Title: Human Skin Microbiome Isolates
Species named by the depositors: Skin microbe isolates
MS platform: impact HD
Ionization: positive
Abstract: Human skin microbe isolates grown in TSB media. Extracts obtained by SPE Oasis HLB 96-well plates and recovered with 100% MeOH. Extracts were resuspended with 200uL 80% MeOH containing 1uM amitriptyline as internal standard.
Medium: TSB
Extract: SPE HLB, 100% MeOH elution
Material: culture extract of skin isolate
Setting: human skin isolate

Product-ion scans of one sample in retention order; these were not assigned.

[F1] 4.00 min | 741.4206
DOMINANT (>50%): 255.0987 283.0954 380.1530
INTERMEDIATE (15-50%): 284.0982 381.1552 493.2411
MINOR (<15%): 70.0320 86.0657 183.1294 211.1266 227.1013 228.1035 231.1542 256.1017 285.1006 352.1574 382.1589 441.3030 465.2451 466.2466 494.2419 606.3262

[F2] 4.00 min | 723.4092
DOMINANT (>50%): 189.0677 255.0979 283.0954 380.1522
INTERMEDIATE (15-50%): 70.0306 86.0295 86.0660 120.0543 127.0604 129.0761 136.0513 143.0584 155.0590 169.1136 171.0547 211.1279 227.1010 229.1363 256.1022 284.0984 342.1652 381.1556

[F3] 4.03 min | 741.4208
DOMINANT (>50%): 283.0954 380.1524
INTERMEDIATE (15-50%): 255.0987 284.0987 381.1555 493.2406
MINOR (<15%): 70.0318 86.0654 120.0554 129.0771 171.0560 183.1285 189.0673 211.1266 227.1011 231.1539 256.1019 263.1255 382.1595 465.2444 466.2507 494.2456

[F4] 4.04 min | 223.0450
DOMINANT (>50%): 190.9817 208.9939
INTERMEDIATE (15-50%): 207.0137
MINOR (<15%): 73.0131 98.9464 130.9763 132.9865 148.9886 151.0008 152.9969 154.0440 163.0383 164.9629 169.0130 189.0015 191.9850 192.9785 196.9552 208.0167 209.9949 210.9912 214.9680

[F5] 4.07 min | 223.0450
DOMINANT (>50%): 190.9823 207.0150 208.9939
MINOR (<15%): 73.0137 105.0376 112.9635 130.9764 136.9822 148.9904 151.0019 164.9631 169.0130 170.9929 191.9838 192.9814 196.9565 197.9553 208.0140 209.9949 210.9925 211.9914 214.9671

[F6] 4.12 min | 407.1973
DOMINANT (>50%): 407.1966
INTERMEDIATE (15-50%): 351.1295
MINOR (<15%): 70.0306 84.0491 91.0241 103.0258 105.0408 115.0640 120.0548 129.0775 136.0491 148.9884 164.9646 183.1299 197.1102 211.1254 226.1446 231.1078 266.1456 335.0482 352.1395 405.2191

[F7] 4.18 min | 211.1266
DOMINANT (>50%): 98.0309 124.9652 138.1042 142.9783 154.0516 160.9895 211.1259
INTERMEDIATE (15-50%): 70.0321 86.0662 114.0636 155.1324 179.0031 183.1304
MINOR (<15%): 72.0110 110.0322 127.0628 137.0463 144.9928 153.0431 155.0541 166.0996 209.1350

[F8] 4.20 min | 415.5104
DOMINANT (>50%): 86.0656 129.0769 201.1050
INTERMEDIATE (15-50%): 84.0496 120.0545 199.1613 229.1020 342.1928
MINOR (<15%): 130.0617 130.0796 183.0918 202.1084 212.1207 228.1532 230.1335 231.1328 233.1481 261.1451 275.1942 328.1774 376.2447 389.2490

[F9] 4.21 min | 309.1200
DOMINANT (>50%): 309.1196
MINOR (<15%): 71.0142 98.9446 115.0103 119.0208 121.0039 130.9761 148.9897 155.0571 163.0566 209.0973 223.0335

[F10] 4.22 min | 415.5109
DOMINANT (>50%): 86.0656 129.0771 201.1048
INTERMEDIATE (15-50%): 84.0498 120.0542 229.1021 342.1927
MINOR (<15%): 130.0617 130.0800 147.0897 199.1624 212.1227 227.1618 228.1541 230.1339 231.1342 233.1484 261.1456 275.1951 328.1750 343.1972 376.2484

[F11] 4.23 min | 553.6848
DOMINANT (>50%): 86.0656 129.0772 199.1616 229.1019 229.1387
INTERMEDIATE (15-50%): 84.0504 182.0978 201.1053 210.0962 228.1564 230.1364 275.1963 342.1930
MINOR (<15%): 70.0327 120.0544 183.1299 200.1660 211.1273 227.1581 233.1502 263.1287 376.2474

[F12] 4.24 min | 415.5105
DOMINANT (>50%): 86.0658 129.0769 201.1052
INTERMEDIATE (15-50%): 84.0499 120.0545 199.1620 229.1017 342.1934
MINOR (<15%): 130.0614 130.0806 147.0910 202.1071 212.1227 227.1591 228.1545 230.1339 231.1354 233.1482 258.1440 261.1461 275.1959 376.2470

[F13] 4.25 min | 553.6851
DOMINANT (>50%): 86.0658 129.0769 199.1619 229.1385
INTERMEDIATE (15-50%): 84.0501 120.0551 201.1049 229.1020 230.1367 275.1965 342.1934
MINOR (<15%): 70.0316 130.0799 147.0906 182.0974 183.1297 211.1253 227.1584 228.1545 263.1264 376.2461 489.3317

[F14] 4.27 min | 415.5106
DOMINANT (>50%): 86.0658 129.0769 201.1047
INTERMEDIATE (15-50%): 84.0500 120.0549 199.1619 229.1019 342.1936
MINOR (<15%): 87.0694 130.0796 147.0892 202.1078 212.1209 227.1608 228.1542 230.1333 231.1325 233.1486 258.1466 261.1455 275.1949 376.2459

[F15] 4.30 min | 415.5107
DOMINANT (>50%): 86.0656 129.0770 201.1046
INTERMEDIATE (15-50%): 84.0496 120.0545 199.1623 229.1023 342.1920
MINOR (<15%): 130.0602 130.0793 147.0906 183.0917 202.1066 227.1585 228.1555 230.1330 233.1493 261.1462 275.1956 328.1752 343.1965 376.2461

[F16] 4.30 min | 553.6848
DOMINANT (>50%): 86.0659 129.0766 199.1617 201.1051
INTERMEDIATE (15-50%): 200.1678 211.1258 227.1583 228.1559 229.1022 229.1379 230.1335 275.1936 342.1927 376.2480
MINOR (<15%): 84.0500 120.0530 147.0896 231.1348 263.1271 324.2177 328.1772 489.3328

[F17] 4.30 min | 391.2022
DOMINANT (>50%): 391.2007
INTERMEDIATE (15-50%): 389.2137
MINOR (<15%): 110.0430 129.0769 130.9767 148.9890 159.0542 197.1088 211.1260 284.1245 373.1716

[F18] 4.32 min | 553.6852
DOMINANT (>50%): 86.0658 129.0770 199.1622 229.1026
INTERMEDIATE (15-50%): 84.0495 120.0538 201.1044 227.1589 229.1389 275.1933 342.1929
MINOR (<15%): 136.0517 200.1638 211.1270 228.1559 230.1366 233.1470 263.1264 308.1266 328.1758 376.2463 489.3362

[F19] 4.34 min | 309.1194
DOMINANT (>50%): 209.0993
INTERMEDIATE (15-50%): 111.0164 309.1197
MINOR (<15%): 83.0168 107.0557 110.0423 116.9591 117.0450 125.0338 130.9759 147.0597 148.9863 153.0303 159.0604 163.0933 181.0369 181.1037 191.0868 210.0967 237.0946

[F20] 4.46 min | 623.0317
DOMINANT (>50%): 540.0033 623.0318
INTERMEDIATE (15-50%): 393.9637 413.9710 455.9818 475.9900 477.9855 558.0145
MINOR (<15%): 269.9242 287.9373 289.9316 290.9147 291.9279 331.9446 351.9514 353.9466 373.9569 395.9594 415.9668 457.9785 478.9825 541.0062

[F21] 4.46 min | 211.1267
DOMINANT (>50%): 70.0320 98.0306 114.0639 138.1033 154.0509 211.1263
INTERMEDIATE (15-50%): 72.0114 86.0654 183.1283
MINOR (<15%): 92.9904 99.0330 110.0333 122.9989 127.0607 148.9866 153.0435 155.0532 155.1329 167.1323 179.0007 197.1125 209.1111

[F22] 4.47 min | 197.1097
DOMINANT (>50%): 154.0509
INTERMEDIATE (15-50%): 70.0315 98.0308 124.0862 169.1119 197.1114
MINOR (<15%): 72.0483 83.0177 92.9902 98.9448 100.0471 110.0325 111.9988 130.9751 137.0460 141.1145 152.0845 153.0440 155.0591 180.0841

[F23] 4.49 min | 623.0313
DOMINANT (>50%): 540.0041 623.0312
INTERMEDIATE (15-50%): 393.9641 455.9828 475.9892 477.9853 558.0151
MINOR (<15%): 269.9242 287.9358 289.9316 290.9154 291.9264 311.9382 329.9484 331.9440 351.9509 353.9464 395.9601 413.9711 415.9666 457.9799 541.0054

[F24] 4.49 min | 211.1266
DOMINANT (>50%): 70.0314 98.0305 138.1043 154.0508 211.1265
INTERMEDIATE (15-50%): 114.0646 153.0435 183.1294
MINOR (<15%): 71.0359 72.0097 86.0651 92.9896 110.0322 112.0014 126.0528 127.0629 130.9786 148.9926 155.0547 155.1295 166.1024 194.0975

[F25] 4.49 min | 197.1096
DOMINANT (>50%): 98.0311 124.0864 154.0511
INTERMEDIATE (15-50%): 70.0320 153.0435 169.1124 197.1101
MINOR (<15%): 72.0485 98.9449 100.0467 111.9984 116.9576 125.0958 130.9772 137.0485 141.1149 148.9899 149.0825 152.0837 155.0540 180.0811

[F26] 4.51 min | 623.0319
DOMINANT (>50%): 540.0037 623.0312
INTERMEDIATE (15-50%): 393.9638 413.9709 455.9821 475.9893 477.9854 558.0153
MINOR (<15%): 269.9239 287.9356 289.9315 290.9161 291.9270 329.9483 331.9449 351.9517 353.9461 373.9564 395.9606 415.9651 457.9802 541.0067

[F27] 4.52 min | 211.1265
DOMINANT (>50%): 70.0315 98.0305 114.0639 138.1038 154.0503 211.1263
INTERMEDIATE (15-50%): 86.0650 112.0001 153.0423 155.0563 155.1328 183.1292
MINOR (<15%): 72.0161 98.9471 110.0326 127.0616 130.9754 139.1069 140.1198 148.9880 194.0988 209.1096

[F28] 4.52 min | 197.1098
DOMINANT (>50%): 98.0309 154.0506
INTERMEDIATE (15-50%): 70.0313 124.0854 169.1119 197.1095
MINOR (<15%): 72.0481 98.9479 100.0466 112.0005 126.0497 127.0616 137.0461 141.1149 148.9896 150.9466 151.0984 153.0425 153.1176 155.0561 170.1167 180.0808

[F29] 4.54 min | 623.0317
DOMINANT (>50%): 540.0036 623.0312
INTERMEDIATE (15-50%): 393.9631 455.9830 475.9890 477.9853 558.0153
MINOR (<15%): 125.9659 269.9238 287.9358 289.9312 290.9165 331.9435 333.9386 351.9507 353.9476 373.9567 413.9705 415.9667 457.9788 541.0058

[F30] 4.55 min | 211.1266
DOMINANT (>50%): 70.0323 98.0309 138.1028 154.0508 211.1263
INTERMEDIATE (15-50%): 86.0652 114.0632 153.0428 155.1324 183.1288
MINOR (<15%): 72.0118 92.9897 110.0423 112.0019 127.0570 130.9753 135.0002 139.1087 166.1012 167.0036 167.1319 194.0972

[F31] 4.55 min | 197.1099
DOMINANT (>50%): 70.0321 98.0304 154.0510
INTERMEDIATE (15-50%): 72.0482 124.0865 169.1125 197.1100
MINOR (<15%): 95.0179 98.9455 99.0360 100.0459 112.0009 121.0033 125.0897 127.0645 134.9731 137.0445 141.1128 149.0376 152.0841 153.0438 155.0571

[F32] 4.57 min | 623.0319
DOMINANT (>50%): 540.0038 623.0312
INTERMEDIATE (15-50%): 393.9636 455.9825 475.9893 477.9855 558.0141
MINOR (<15%): 269.9231 287.9344 289.9312 291.9267 329.9484 331.9441 333.9394 351.9507 353.9464 373.9561 395.9597 413.9708 415.9653 457.9772 541.0065

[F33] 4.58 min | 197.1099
DOMINANT (>50%): 70.0319 98.0310 124.0858 154.0512
INTERMEDIATE (15-50%): 72.0485 95.0205 121.0021 141.1160 153.0446 169.1125 197.1093
MINOR (<15%): 100.0498 105.0170 109.0617 126.0511 130.9788 137.0496 152.0844 153.1154 155.0565 180.0826 195.0950

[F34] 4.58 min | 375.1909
DOMINANT (>50%): 343.1637 358.1876 375.1905
INTERMEDIATE (15-50%): 211.0616 344.1668 359.1908
MINOR (<15%): 126.9963 138.9972 149.0725 154.9941 179.0323 194.0555 195.0654 212.0655 287.0983 302.1232 303.1264 315.1321 319.1261 320.1295 345.1640 360.1869

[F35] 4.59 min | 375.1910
DOMINANT (>50%): 343.1635 358.1866 375.1906
INTERMEDIATE (15-50%): 211.0609 344.1678 359.1909
MINOR (<15%): 126.9957 130.9768 138.9970 148.9888 154.9931 179.0325 194.0564 195.0649 212.0665 287.0968 302.1218 315.1295 319.1255 320.1301 345.1622 360.1887

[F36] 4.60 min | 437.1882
DOMINANT (>50%): 397.1736 437.1877
INTERMEDIATE (15-50%): 120.0553 129.0776
MINOR (<15%): 70.0324 84.0482 102.0231 130.9765 136.0540 148.9894 167.0045 183.1284 211.1300 229.1370 303.1084 326.1938 375.1889 398.1747 399.1742 415.1865 416.1882 435.2630

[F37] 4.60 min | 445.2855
DOMINANT (>50%): 186.1292
INTERMEDIATE (15-50%): 72.0475 214.1264
MINOR (<15%): 84.0501 86.0653 120.0546 129.0769 130.9769 132.0768 168.1160 183.1290 187.1323 215.1291 231.0666 267.0754 285.0892 303.1007 314.1880 351.1771 353.1908 369.1876 371.1999

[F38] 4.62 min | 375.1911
DOMINANT (>50%): 343.1638 358.1875 375.1909
INTERMEDIATE (15-50%): 211.0607 359.1912
MINOR (<15%): 126.9957 130.9762 148.9885 154.9932 179.0322 194.0576 195.0651 212.0658 287.0968 302.1235 303.1277 315.1290 319.1250 320.1294 344.1671 345.1636 360.1871

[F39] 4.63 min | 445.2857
DOMINANT (>50%): 186.1290
MINOR (<15%): 70.0320 72.0473 84.0497 86.0657 110.0447 129.0766 130.9764 148.9911 187.1333 214.1264 223.0310 247.0700 269.0972 285.0937 287.1035 312.1573 325.2639 351.1741 353.1907 369.1879 371.2045

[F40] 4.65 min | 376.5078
DOMINANT (>50%): 130.9769 358.1881
INTERMEDIATE (15-50%): 110.0428 120.0545 129.0757 148.9888 167.0013 211.0616 211.1281 223.0323 343.1620
MINOR (<15%): 136.0513 169.1084 183.1256 276.1135 302.1181 318.2314 319.1213 344.1667 351.1744 359.1899 360.1845

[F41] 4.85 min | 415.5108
DOMINANT (>50%): 86.0654 129.0768 201.1047
INTERMEDIATE (15-50%): 84.0498 119.0594 120.0547 199.1620 229.1030 230.1339 275.1945 342.1938
MINOR (<15%): 130.0816 147.0887 185.1485 202.1108 228.9597 231.1362 233.1521 246.9736 248.1554 261.1475 376.2453

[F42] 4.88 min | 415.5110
DOMINANT (>50%): 86.0654 129.0760 201.1045
INTERMEDIATE (15-50%): 84.0493 119.0609 120.0551 199.1614 229.1020 275.1949 342.1931
MINOR (<15%): 130.0813 133.0415 147.0883 183.0925 202.1057 212.1231 228.1516 230.1325 231.1353 233.1451 261.1476 376.2480

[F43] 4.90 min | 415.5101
DOMINANT (>50%): 86.0655 129.0768 201.1054
INTERMEDIATE (15-50%): 84.0497 120.0547 229.1036 230.1341
MINOR (<15%): 87.0681 119.0574 130.0614 130.0795 133.0389 147.0896 199.1625 202.1097 227.1586 228.1550 233.1503 246.9738 261.1484 342.1910 376.2457

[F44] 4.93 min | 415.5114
DOMINANT (>50%): 86.0656 129.0768
INTERMEDIATE (15-50%): 84.0498 120.0536 199.1619 201.1047 229.1010
MINOR (<15%): 87.0685 130.0795 133.0410 147.0887 156.0791 183.0949 228.9613 230.1339 233.1479 258.1456 275.1951 303.0076 328.1809 342.1949 376.2504

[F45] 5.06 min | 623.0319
DOMINANT (>50%): 540.0034 623.0312
INTERMEDIATE (15-50%): 393.9641 413.9701 455.9829 475.9898 477.9846 558.0145
MINOR (<15%): 269.9231 287.9365 289.9314 290.9152 329.9478 331.9444 333.9408 351.9510 353.9452 373.9572 395.9598 415.9665 457.9797 541.0066

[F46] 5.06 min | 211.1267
DOMINANT (>50%): 70.0316 98.0306 154.0507 211.1258
INTERMEDIATE (15-50%): 86.0661 114.0647 127.0643 138.1048 153.0427 183.1292
MINOR (<15%): 72.0132 111.0659 111.9993 130.9761 137.0497 150.0399 155.1319 167.0401 194.0982

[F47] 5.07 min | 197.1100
DOMINANT (>50%): 98.0311 154.0509
INTERMEDIATE (15-50%): 70.0316 72.0475 124.0864 169.1127 197.1100
MINOR (<15%): 91.0239 98.9474 99.0339 100.0464 110.0327 111.9992 137.0470 141.1149 152.0835 153.0432 155.0604 180.0831

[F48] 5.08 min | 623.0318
DOMINANT (>50%): 540.0042 623.0317
INTERMEDIATE (15-50%): 393.9634 413.9709 455.9827 475.9899 477.9858 558.0149
MINOR (<15%): 269.9247 287.9344 289.9309 290.9155 291.9269 329.9483 331.9435 333.9404 351.9516 353.9461 373.9572 415.9662 457.9800 541.0073

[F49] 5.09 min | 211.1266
DOMINANT (>50%): 70.0320 98.0308 138.1040 154.0506 211.1252
INTERMEDIATE (15-50%): 86.0650 114.0641 153.0422 183.1287
MINOR (<15%): 72.0103 122.0576 124.0480 125.0457 127.0585 137.0464 139.1040 155.0542 155.1322 167.1312 169.1089 194.0971 195.0711

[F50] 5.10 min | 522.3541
DOMINANT (>50%): 184.0541
INTERMEDIATE (15-50%): 104.0779 124.9751
MINOR (<15%): 70.0321 86.0667 109.0742 127.0604 129.0767 130.9757 143.0940 148.9868 166.9997 171.0529 183.1281 185.0581 211.1290 258.0941 337.2008 339.2810 504.3532 519.3119 522.3514

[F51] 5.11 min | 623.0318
DOMINANT (>50%): 540.0038 623.0319
INTERMEDIATE (15-50%): 393.9644 413.9706 415.9672 455.9831 475.9894 477.9853 558.0153
MINOR (<15%): 125.9660 269.9227 287.9347 289.9312 290.9161 291.9263 331.9445 351.9511 353.9473 373.9579 457.9784 478.9826 541.0065

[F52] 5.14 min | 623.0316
DOMINANT (>50%): 540.0038 623.0318
INTERMEDIATE (15-50%): 393.9638 413.9711 415.9669 455.9830 475.9893 477.9860 558.0150
MINOR (<15%): 269.9230 287.9354 289.9305 290.9166 291.9263 311.9379 329.9488 331.9431 333.9414 351.9508 353.9464 457.9796 541.0054

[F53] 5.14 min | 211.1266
DOMINANT (>50%): 70.0324 98.0302 138.1035 154.0506 211.1274
INTERMEDIATE (15-50%): 72.0127 86.0662 114.0647 153.0427 183.1302
MINOR (<15%): 92.9908 110.0324 114.0262 115.0663 121.0101 126.0521 130.9761 139.1068 150.0441 155.0556 155.1318 194.0990

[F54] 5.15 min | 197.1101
DOMINANT (>50%): 124.0862 154.0510
INTERMEDIATE (15-50%): 70.0315 98.0317 153.0437 169.1127 197.1083
MINOR (<15%): 72.0479 99.0331 111.9984 126.0529 136.0823 137.0487 141.1141 155.0545 170.1164 180.0825

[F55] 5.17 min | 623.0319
DOMINANT (>50%): 540.0042 623.0320
INTERMEDIATE (15-50%): 331.9443 393.9644 413.9697 415.9671 455.9842 475.9895 477.9857 558.0153
MINOR (<15%): 125.9663 269.9237 289.9318 290.9146 291.9272 351.9518 353.9463 373.9573 395.9619 457.9799 478.9823 541.0059

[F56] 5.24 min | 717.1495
DOMINANT (>50%): 194.9848
INTERMEDIATE (15-50%): 176.0183 247.0600 523.4680
MINOR (<15%): 86.0654 129.0787 171.0579 187.1243 195.9911 196.9896 201.1028 231.0631 248.0661 258.0958 284.1479 286.1341 300.1463 318.0980 415.1165 433.1329 524.4774 545.4611

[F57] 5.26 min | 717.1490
DOMINANT (>50%): 194.9846
INTERMEDIATE (15-50%): 176.0179 247.0579
MINOR (<15%): 86.0651 129.0777 189.0654 201.1032 231.0630 258.0931 290.1035 302.1085 318.1009 415.1190 422.2639 432.7603 433.1314 506.2933 523.4689 524.4695 545.4566 546.2233 564.4707

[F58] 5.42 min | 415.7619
DOMINANT (>50%): 297.2670
INTERMEDIATE (15-50%): 129.0764 201.1043 228.9624 229.1038 298.2735 303.0051
MINOR (<15%): 84.0489 111.0882 132.0826 190.9410 228.1542 230.1358 231.1374 246.9736 248.9795 269.1100 342.1963 376.2430

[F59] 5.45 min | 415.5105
DOMINANT (>50%): 297.2661
INTERMEDIATE (15-50%): 86.0663 129.0777 201.1058 246.9754 298.2703 303.0036
MINOR (<15%): 70.0341 84.0484 130.9745 133.0367 147.0882 148.9860 192.9373 199.1626 228.9624 229.1024 342.1908

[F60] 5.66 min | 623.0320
DOMINANT (>50%): 540.0043 623.0319
INTERMEDIATE (15-50%): 393.9640 413.9708 455.9826 475.9900 477.9852 558.0148
MINOR (<15%): 269.9236 287.9352 289.9309 290.9144 291.9260 329.9482 331.9438 351.9517 353.9478 373.9577 395.9590 415.9656 457.9783 541.0046

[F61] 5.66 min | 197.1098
DOMINANT (>50%): 98.0311 154.0507
INTERMEDIATE (15-50%): 70.0321 72.0479 100.0461 124.0864 153.0430 169.1116 197.1102
MINOR (<15%): 112.0001 125.0899 126.0531 141.1158 155.0553

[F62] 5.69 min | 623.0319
DOMINANT (>50%): 540.0042 623.0317
INTERMEDIATE (15-50%): 393.9635 455.9828 475.9901 477.9859 558.0162
MINOR (<15%): 269.9233 287.9358 289.9320 290.9146 331.9441 333.9414 351.9517 353.9464 373.9588 395.9607 413.9713 415.9673 457.9792 541.0075

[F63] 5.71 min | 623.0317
DOMINANT (>50%): 540.0044 623.0317
INTERMEDIATE (15-50%): 393.9636 413.9697 455.9834 475.9897 477.9858 558.0141
MINOR (<15%): 125.9655 269.9248 289.9312 290.9171 291.9264 331.9438 333.9395 351.9514 353.9464 373.9561 415.9673 457.9786 478.9835 541.0068
